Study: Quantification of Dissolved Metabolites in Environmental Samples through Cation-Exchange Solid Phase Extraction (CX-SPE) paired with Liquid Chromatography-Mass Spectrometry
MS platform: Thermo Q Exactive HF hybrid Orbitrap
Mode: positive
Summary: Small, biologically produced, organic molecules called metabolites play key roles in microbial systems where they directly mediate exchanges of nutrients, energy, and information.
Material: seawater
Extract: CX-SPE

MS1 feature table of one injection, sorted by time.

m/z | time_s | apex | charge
96.056 | 646 | 6.5e4 | -
112.062 | 646 | 5.3e4 | -
133.061 | 646 | 4.6e4 | -
120.056 | 646 | 4.2e4 | -
227.201 | 646 | 2.2e4 | -
97.051 | 646 | 1.8e4 | -
134.097 | 646 | 1.7e4 | -
70.041 | 646 | 1.7e4 | -
150.113 | 646 | 1.5e4 | -
220.133 | 646 | 1.4e4 | -
432.238 | 647 | 2.1e4 | -
135.055 | 647 | 2.0e4 | -
155.043 | 647 | 1.9e4 | -
369.101 | 647 | 1.7e4 | -
202.180 | 647 | 1.7e4 | -
448.194 | 648 | 3.3e4 | -
175.071 | 648 | 2.4e4 | -
275.278 | 648 | 1.8e4 | -
261.121 | 648 | 1.7e4 | -
348.126 | 649 | 2.2e4 | -
86.097 | 649 | 1.6e4 | -
187.144 | 649 | 1.5e4 | -
147.076 | 649 | 6.7e4 | -
137.038 | 649 | 5.4e4 | -
130.050 | 649 | 4.4e4 | -
148.112 | 649 | 1.8e4 | -
422.185 | 649 | 1.7e4 | -
358.162 | 650 | 1.5e4 | -
136.022 | 651 | 5.3e4 | -
140.034 | 651 | 2.8e4 | -
233.124 | 651 | 2.2e4 | -
587.751 | 651 | 1.8e4 | -
129.139 | 652 | 1.7e4 | -
106.053 | 653 | 3.5e4 | -
122.060 | 653 | 1.9e4 | -
89.035 | 653 | 1.9e4 | -
184.108 | 653 | 1.6e4 | -
102.067 | 654 | 6.7e4 | -
492.324 | 654 | 2.2e4 | -
132.066 | 654 | 1.9e4 | -
98.985 | 654 | 1.8e4 | -
335.158 | 654 | 1.7e4 | -
197.056 | 654 | 1.5e4 | -
304.176 | 654 | 1.4e4 | -
153.114 | 655 | 2.8e4 | -
123.067 | 655 | 1.9e4 | -
181.109 | 655 | 1.8e4 | -
153.102 | 655 | 1.8e4 | -
112.040 | 656 | 2.2e4 | -
250.178 | 656 | 2.0e4 | -
304.248 | 656 | 1.7e4 | -
150.091 | 656 | 1.6e4 | -
114.055 | 656 | 1.4e4 | -
174.113 | 656 | 1.4e4 | -
181.170 | 656 | 1.4e4 | -
194.997 | 658 | 1.5e4 | -
133.064 | 659 | 2.3e4 | -
239.149 | 660 | 1.7e4 | -
131.163 | 660 | 1.6e4 | -
252.025 | 661 | 3.8e4 | -
452.322 | 661 | 1.7e4 | -
179.065 | 662 | 3.7e4 | -
217.107 | 662 | 1.6e4 | -
515.988 | 662 | 1.5e4 | -
402.016 | 662 | 1.4e4 | -
116.082 | 663 | 3.2e4 | -
130.134 | 663 | 2.7e4 | -
181.109 | 663 | 1.7e4 | -
152.118 | 663 | 1.7e4 | -
89.035 | 663 | 1.6e4 | -
97.084 | 663 | 1.5e4 | -
352.260 | 664 | 1.3e4 | -
335.158 | 665 | 1.6e4 | -
158.097 | 665 | 1.5e4 | -
164.107 | 665 | 1.4e4 | -
292.877 | 666 | 1.4e4 | -
316.188 | 667 | 2.7e4 | -
369.101 | 667 | 2.1e4 | -
353.207 | 667 | 1.7e4 | -
207.124 | 667 | 1.4e4 | -
174.087 | 668 | 3.6e4 | -
84.081 | 668 | 1.5e4 | -
281.150 | 668 | 1.3e4 | -
150.113 | 670 | 1.8e4 | -
160.108 | 670 | 1.4e4 | -
279.903 | 670 | 1.3e4 | -
296.045 | 671 | 2.6e4 | -
229.199 | 672 | 1.9e4 | -
180.102 | 672 | 1.7e4 | -
397.974 | 672 | 1.7e4 | -
198.060 | 672 | 1.5e4 | -
170.097 | 672 | 1.4e4 | -
88.040 | 672 | 2.2e4 | -
195.088 | 673 | 1.8e4 | -
371.092 | 673 | 1.5e4 | -
245.079 | 674 | 5.1e4 | -
315.301 | 674 | 1.6e4 | -
397.398 | 675 | 1.9e4 | -
358.162 | 675 | 1.8e4 | -
68.050 | 675 | 1.6e4 | -
186.222 | 675 | 1.5e4 | -
209.154 | 677 | 1.7e4 | -
127.050 | 677 | 1.6e4 | -
564.144 | 678 | 3.2e4 | -
151.062 | 678 | 2.3e4 | -
586.125 | 678 | 2.1e4 | -
203.053 | 678 | 1.8e4 | -
217.107 | 678 | 1.6e4 | -
98.097 | 678 | 1.6e4 | -
352.059 | 679 | 5.0e4 | -
431.033 | 679 | 4.8e4 | -
453.015 | 679 | 4.4e4 | -
419.001 | 679 | 4.1e4 | -
474.997 | 679 | 3.4e4 | -
608.107 | 679 | 1.6e4 | -
141.983 | 680 | 2.2e4 | -
227.194 | 680 | 1.4e4 | -
133.063 | 681 | 1.7e4 | -
141.047 | 683 | 5.2e4 | -
102.034 | 683 | 1.4e4 | -
251.223 | 684 | 1.4e4 | -
202.180 | 685 | 1.9e4 | -
112.040 | 685 | 1.8e4 | -
340.042 | 685 | 1.5e4 | -
97.084 | 685 | 1.5e4 | -
207.124 | 686 | 1.4e4 | -
139.098 | 686 | 1.4e4 | -
291.069 | 687 | 2.6e4 | -
225.087 | 689 | 2.2e4 | -
232.980 | 689 | 1.3e4 | -
210.998 | 690 | 2.8e4 | -
164.136 | 690 | 1.3e4 | -
150.014 | 691 | 5.7e4 | -
353.207 | 692 | 1.5e4 | -
152.071 | 693 | 1.5e4 | -
239.149 | 694 | 1.6e4 | -
126.078 | 695 | 2.3e4 | -
133.064 | 695 | 2.0e4 | -
105.045 | 696 | 7.8e4 | -
150.113 | 696 | 1.6e4 | -
304.249 | 696 | 1.4e4 | -
207.018 | 699 | 5.0e4 | -
114.103 | 699 | 3.1e4 | -
137.082 | 699 | 2.1e4 | -
170.093 | 699 | 1.5e4 | -
130.134 | 699 | 2.0e4 | -
222.950 | 702 | 1.6e4 | -
227.191 | 702 | 1.3e4 | -
323.057 | 703 | 6.8e4 | -
209.013 | 703 | 2.2e4 | -
130.098 | 703 | 1.7e4 | -
137.107 | 703 | 1.5e4 | -
137.984 | 703 | 1.4e4 | -
130.050 | 704 | 2.9e4 | -
335.978 | 704 | 2.0e4 | -
515.988 | 704 | 1.6e4 | -
317.997 | 704 | 1.6e4 | -
233.915 | 704 | 1.5e4 | -
144.077 | 705 | 4.4e4 | -
131.163 | 705 | 2.1e4 | -
180.982 | 705 | 2.0e4 | -
175.108 | 705 | 1.7e4 | -
82.053 | 705 | 1.4e4 | -
84.045 | 706 | 3.3e4 | -
164.971 | 706 | 2.0e4 | -
304.249 | 706 | 1.5e4 | -
256.264 | 706 | 1.4e4 | -
230.150 | 707 | 2.2e4 | -
93.034 | 707 | 1.7e4 | -
120.003 | 707 | 1.6e4 | -
165.991 | 707 | 1.5e4 | -
103.051 | 709 | 6.9e4 | -
101.060 | 709 | 1.9e4 | -
280.900 | 709 | 1.5e4 | -
132.077 | 710 | 7.7e4 | -
87.045 | 710 | 2.7e4 | -
117.066 | 711 | 6.6e4 | -
336.862 | 711 | 2.3e4 | -
399.891 | 711 | 1.8e4 | -
144.081 | 711 | 1.4e4 | -
180.982 | 712 | 1.6e4 | -
416.373 | 712 | 1.5e4 | -
143.154 | 712 | 1.4e4 | -
349.994 | 712 | 1.3e4 | -
279.903 | 714 | 2.0e4 | -
466.991 | 714 | 1.7e4 | -
115.051 | 714 | 1.7e4 | -
478.865 | 714 | 1.5e4 | -
413.266 | 714 | 1.4e4 | -
536.166 | 714 | 1.3e4 | -
422.869 | 715 | 1.6e4 | -
291.069 | 715 | 1.4e4 | -
126.078 | 717 | 2.1e4 | -
107.967 | 717 | 1.5e4 | -
256.264 | 718 | 1.4e4 | -
106.053 | 719 | 3.6e4 | -
276.895 | 720 | 2.0e4 | -
176.103 | 722 | 5.7e4 | -
134.045 | 722 | 3.6e4 | -
102.034 | 722 | 1.6e4 | -
322.867 | 723 | 2.6e4 | -
178.009 | 723 | 1.5e4 | -
108.081 | 723 | 1.5e4 | -
157.134 | 723 | 1.4e4 | -
365.106 | 724 | 6.0e4 | -
378.863 | 724 | 2.8e4 | -
161.129 | 725 | 4.7e4 | -
360.150 | 725 | 3.0e4 | -
338.870 | 725 | 2.3e4 | -
304.900 | 725 | 1.5e4 | -
360.852 | 725 | 1.5e4 | -
294.952 | 726 | 7.5e4 | -
400.888 | 726 | 5.9e4 | -
198.085 | 726 | 2.4e4 | -
89.060 | 726 | 1.5e4 | -
352.260 | 727 | 1.4e4 | -
218.936 | 728 | 8.1e4 | -
67.030 | 728 | 1.4e4 | -
423.183 | 728 | 1.3e4 | -
356.881 | 729 | 3.9e4 | -
240.918 | 729 | 3.8e4 | -
396.916 | 729 | 2.1e4 | -
401.887 | 729 | 1.7e4 | -
158.986 | 729 | 1.4e4 | -
140.959 | 730 | 7.1e4 | -
137.107 | 730 | 1.4e4 | -
169.002 | 730 | 1.4e4 | -
300.885 | 731 | 6.8e4 | -
229.199 | 732 | 1.6e4 | -
222.950 | 732 | 1.4e4 | -
118.061 | 732 | 6.6e4 | -
397.398 | 733 | 2.0e4 | -
438.830 | 733 | 1.8e4 | -
588.249 | 733 | 1.4e4 | -
285.229 | 733 | 1.3e4 | -
382.877 | 734 | 2.5e4 | -
201.033 | 734 | 2.2e4 | -
136.076 | 734 | 1.6e4 | -
678.997 | 735 | 1.4e4 | -
474.894 | 735 | 1.4e4 | -
317.997 | 736 | 1.5e4 | -
98.985 | 738 | 1.5e4 | -
204.913 | 739 | 1.4e4 | -
292.876 | 740 | 3.2e4 | -
374.029 | 741 | 1.5e4 | -
133.064 | 743 | 1.8e4 | -
120.941 | 743 | 1.5e4 | -
131.126 | 743 | 1.5e4 | -
226.905 | 744 | 2.3e4 | -
358.844 | 744 | 1.4e4 | -
146.926 | 744 | 1.4e4 | -
340.042 | 747 | 1.7e4 | -
84.081 | 747 | 1.6e4 | -
180.049 | 748 | 3.0e4 | -
145.061 | 748 | 1.8e4 | -
232.912 | 748 | 1.6e4 | -
209.154 | 748 | 1.5e4 | -
402.016 | 749 | 2.0e4 | -
158.067 | 749 | 1.9e4 | -
280.900 | 749 | 1.3e4 | -
402.884 | 751 | 1.7e4 | -
332.869 | 751 | 1.4e4 | -
290.884 | 752 | 1.4e4 | -
357.990 | 752 | 1.4e4 | -
318.900 | 753 | 2.0e4 | -
162.929 | 753 | 1.7e4 | -
165.991 | 755 | 1.6e4 | -
102.067 | 756 | 6.2e4 | -
99.092 | 756 | 5.7e4 | -
114.103 | 756 | 4.6e4 | -
154.098 | 756 | 4.2e4 | -
130.098 | 756 | 4.1e4 | -
106.053 | 756 | 3.9e4 | -
116.082 | 756 | 3.8e4 | -
158.986 | 756 | 2.7e4 | -
115.964 | 756 | 2.5e4 | -
139.098 | 756 | 2.4e4 | -
128.118 | 756 | 2.3e4 | -
74.080 | 756 | 2.1e4 | -
146.092 | 756 | 1.9e4 | -
170.092 | 756 | 1.4e4 | -
483.110 | 758 | 7.9e4 | -
461.128 | 758 | 6.1e4 | -
398.125 | 758 | 3.0e4 | -
437.101 | 758 | 2.7e4 | -
374.195 | 758 | 2.3e4 | -
505.092 | 758 | 2.3e4 | -
457.087 | 758 | 2.2e4 | -
435.105 | 759 | 7.2e4 | -
127.050 | 759 | 1.4e4 | -
379.150 | 760 | 2.8e4 | -
251.055 | 760 | 1.5e4 | -
139.988 | 761 | 5.3e4 | -
337.153 | 761 | 4.4e4 | -
89.042 | 761 | 3.0e4 | -
137.082 | 761 | 2.8e4 | -
296.045 | 761 | 1.6e4 | -
141.066 | 761 | 1.5e4 | -
588.232 | 762 | 8.5e4 | -
393.120 | 762 | 5.4e4 | -
521.180 | 762 | 5.2e4 | -
193.002 | 762 | 4.7e4 | -
400.093 | 762 | 3.7e4 | -
162.087 | 762 | 3.2e4 | -
543.162 | 762 | 3.0e4 | -
731.303 | 762 | 2.0e4 | -
571.151 | 762 | 2.0e4 | -
527.158 | 762 | 1.7e4 | -
252.048 | 762 | 1.7e4 | -
242.223 | 762 | 1.6e4 | -
244.972 | 762 | 1.5e4 | -
422.074 | 762 | 1.5e4 | -
333.038 | 763 | 3.5e4 | -
355.021 | 763 | 2.1e4 | -
184.980 | 763 | 1.6e4 | -
127.025 | 764 | 7.8e4 | -
311.057 | 764 | 2.6e4 | -
204.979 | 764 | 2.3e4 | -
238.976 | 766 | 6.2e4 | -
195.013 | 766 | 2.0e4 | -
172.024 | 766 | 1.8e4 | -
229.119 | 766 | 1.5e4 | -
278.969 | 766 | 1.4e4 | -
428.082 | 766 | 1.4e4 | -
378.111 | 767 | 4.4e4 | -
106.053 | 767 | 3.7e4 | -
587.249 | 767 | 3.5e4 | 2
246.964 | 767 | 2.9e4 | -
334.962 | 767 | 2.4e4 | -
413.266 | 767 | 1.5e4 | -
229.199 | 767 | 1.3e4 | -
181.033 | 768 | 7.8e4 | -
294.969 | 768 | 5.2e4 | -
115.123 | 768 | 3.5e4 | -
286.956 | 768 | 1.7e4 | -
232.912 | 768 | 1.7e4 | -
86.072 | 768 | 1.6e4 | -
170.096 | 768 | 1.4e4 | -
154.086 | 768 | 1.4e4 | -
384.221 | 772 | 1.7e4 | -
378.863 | 775 | 1.8e4 | -
276.895 | 775 | 1.8e4 | -
107.967 | 776 | 1.3e4 | -
336.862 | 777 | 1.7e4 | -
146.926 | 780 | 2.1e4 | -
186.953 | 780 | 1.6e4 | -
304.248 | 780 | 1.3e4 | -
362.023 | 782 | 4.8e4 | -
222.950 | 782 | 1.8e4 | -
262.900 | 782 | 1.6e4 | -
146.118 | 782 | 1.4e4 | -
230.248 | 783 | 1.6e4 | -
210.930 | 783 | 1.5e4 | -
214.984 | 784 | 2.6e4 | -
181.011 | 785 | 1.5e4 | -
240.918 | 786 | 3.0e4 | -
357.990 | 787 | 1.8e4 | -
338.870 | 787 | 1.5e4 | -
296.053 | 788 | 6.4e4 | -
352.047 | 788 | 1.5e4 | -
416.373 | 788 | 1.5e4 | -
194.997 | 789 | 1.9e4 | -
322.867 | 790 | 2.1e4 | -
141.102 | 793 | 1.4e4 | -
399.891 | 794 | 1.5e4 | -
93.034 | 795 | 1.6e4 | -
200.968 | 796 | 1.7e4 | -
304.176 | 796 | 1.3e4 | -
180.982 | 797 | 1.4e4 | -
200.975 | 798 | 2.1e4 | -
102.034 | 798 | 1.4e4 | -
184.920 | 799 | 2.4e4 | -
96.958 | 807 | 1.7e4 | -
150.113 | 809 | 1.5e4 | -
208.939 | 809 | 1.4e4 | -
402.883 | 810 | 2.4e4 | -
446.846 | 811 | 1.5e4 | -
107.967 | 812 | 1.4e4 | -
464.883 | 812 | 1.3e4 | -
340.882 | 813 | 5.2e4 | -
178.986 | 813 | 3.6e4 | -
402.016 | 813 | 2.9e4 | -
178.993 | 813 | 2.5e4 | -
162.929 | 813 | 2.2e4 | -
189.114 | 813 | 1.3e4 | -
229.199 | 814 | 1.3e4 | -
78.956 | 816 | 4.6e4 | -
340.042 | 816 | 1.6e4 | -
230.916 | 817 | 4.5e4 | -
430.022 | 817 | 1.4e4 | -
129.957 | 818 | 2.8e4 | -
121.966 | 818 | 1.6e4 | -
290.884 | 819 | 2.4e4 | -
157.134 | 820 | 1.8e4 | -
126.077 | 820 | 1.8e4 | -
209.154 | 821 | 1.5e4 | -
203.956 | 821 | 1.4e4 | -
208.934 | 823 | 3.2e4 | -
229.199 | 823 | 1.5e4 | -
424.864 | 823 | 1.4e4 | -
